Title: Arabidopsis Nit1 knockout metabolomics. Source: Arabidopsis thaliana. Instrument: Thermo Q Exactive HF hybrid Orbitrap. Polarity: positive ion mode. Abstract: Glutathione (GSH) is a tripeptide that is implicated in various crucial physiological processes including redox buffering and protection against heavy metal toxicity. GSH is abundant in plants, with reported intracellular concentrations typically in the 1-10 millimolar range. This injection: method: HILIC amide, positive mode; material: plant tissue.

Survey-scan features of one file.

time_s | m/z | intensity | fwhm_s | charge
374 | 178.126 | 9.6e6 | 4 | -
374 | 87.068 | 4.8e6 | 3 | -
374 | 152.038 | 4.5e6 | 7 | -
374 | 199.463 | 4.3e6 | 3 | -
374 | 395.112 | 3.7e6 | 5 | -
374 | 98.029 | 3.3e6 | 5 | -
374 | 381.835 | 2.6e6 | 3 | -
375 | 373.183 | 4.5e6 | 3 | -
375 | 67.205 | 2.6e6 | 6 | -
375 | 195.309 | 5.0e6 | 2 | -
375 | 215.087 | 3.4e6 | 6 | -
375 | 381.841 | 3.3e6 | 5 | -
375 | 400.748 | 3.1e6 | 3 | -
375 | 98.277 | 2.3e6 | 5 | -
375 | 98.279 | 2.0e6 | 6 | -
375 | 87.068 | 5.9e6 | 2 | -
375 | 589.177 | 3.9e6 | 5 | -
375 | 65.129 | 3.3e6 | 6 | -
376 | 114.091 | 6.0e6 | 7 | -
376 | 199.461 | 5.2e6 | 9 | -
376 | 192.752 | 4.7e6 | 7 | -
377 | 283.132 | 3.2e6 | 5 | -
377 | 391.259 | 2.7e6 | 2 | -
377 | 196.115 | 6.7e6 | 8 | -
377 | 196.017 | 4.6e6 | 4 | -
378 | 309.157 | 3.6e6 | 3 | -
378 | 310.165 | 2.0e6 | 4 | -
378 | 192.755 | 3.0e6 | 3 | -
378 | 428.177 | 2.1e6 | 1 | -
378 | 199.071 | 1.8e6 | 8 | -
378 | 196.035 | 1.7e6 | 5 | -
378 | 642.403 | 1.4e6 | 7 | -
378 | 812.317 | 1.3e6 | 2 | -
379 | 88.076 | 7.8e6 | 5 | -
379 | 196.824 | 2.7e6 | 4 | -
379 | 388.999 | 1.2e6 | 3 | -
379 | 199.458 | 2.0e6 | 5 | -
379 | 617.262 | 1.3e6 | 3 | -
379 | 308.158 | 1.2e6 | 3 | -
379 | 393.253 | 1.1e6 | 3 | -
